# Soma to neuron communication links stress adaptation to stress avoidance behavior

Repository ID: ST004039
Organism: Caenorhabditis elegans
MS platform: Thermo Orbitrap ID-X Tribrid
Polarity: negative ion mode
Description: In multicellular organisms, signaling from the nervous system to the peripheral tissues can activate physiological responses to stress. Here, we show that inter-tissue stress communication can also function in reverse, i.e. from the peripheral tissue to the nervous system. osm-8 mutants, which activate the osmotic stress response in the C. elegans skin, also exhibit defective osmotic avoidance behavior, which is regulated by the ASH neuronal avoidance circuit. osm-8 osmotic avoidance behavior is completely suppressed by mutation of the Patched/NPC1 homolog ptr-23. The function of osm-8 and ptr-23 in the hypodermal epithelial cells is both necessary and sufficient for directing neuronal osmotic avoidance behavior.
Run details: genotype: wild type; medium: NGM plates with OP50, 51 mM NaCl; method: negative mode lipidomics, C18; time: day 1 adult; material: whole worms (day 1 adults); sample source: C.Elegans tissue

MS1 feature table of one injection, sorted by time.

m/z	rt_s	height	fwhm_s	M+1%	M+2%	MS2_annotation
711.6139	962	5.9e5	6	48	-
742.5753	963	1.9e6	8	49	11
680.5829	963	7.6e5	8	51	-
713.6296	965	3.0e6	8	46	14
844.6507	966	3.3e7	8	53	16	C47H90NO11-
727.6086	966	2.1e7	8	48	13
716.5600	966	6.1e6	9	45	11	C40H80NO7P [M-H]-
784.6290	966	5.1e6	8	51	14	C45H86NO9-
847.6249	966	2.4e6	8	48	13
926.6535	966	6.4e5	9	63	19
861.6684	968	6.9e6	11	55	17	C47H94N2O9P-
741.5627	968	1.6e6	17	-	-
730.5832	968	1.3e6	6	47	-
820.6065	968	8.5e5	8	59	31
714.5436	969	1.2e7	8	47	-	C40H78NO7P [M-H]-
754.5746	971	4.7e6	8	47	12
727.5516	971	9.4e5	8	-	-
639.5201	971	6.3e5	14	42	-
701.5358	972	3.2e7	8	48	12
704.5104	972	6.7e5	8	42	-
770.5696	976	6.0e6	11	50	12	PE 38:2, C43H82NO8P [M-H]-
729.5910	976	4.5e6	8	44	12	C41H82N2O6P-
713.6296	976	4.1e6	8	48	12
740.5592	976	3.6e6	17	-	-	C42H80NO7P [M-H]-
732.5544	977	2.3e6	6	44	12
699.5413	977	1.3e6	8	48	-
876.6770	979	7.3e5	8	59	-	C48H94NO12-
893.6952	980	3.4e6	9	57	16
651.5203	980	2.6e6	8	43	10
409.4048	982	2.7e7	6	28	4
742.5752	982	2.3e7	8	46	11
646.5641	982	1.5e6	8	45	11
704.5548	982	1.3e6	8	29	-	C39H80NO7P [M-H]-
886.6530	982	1.1e6	11	58	19	PC 39:2, C47H90NO8P [M+CH3COO]-
715.5512	983	1.8e6	8	-	-
716.5594	985	1.5e7	8	44	10
860.6374	985	2.4e6	9	55	15	PC 37:1, C45H88NO8P [M+CH3COO]-
832.6426	985	1.4e6	9	52	16	C44H88NO7P [M+CH3COO]-
754.5747	991	3.6e6	6	52	14
741.5880	991	2.6e6	6	35	-
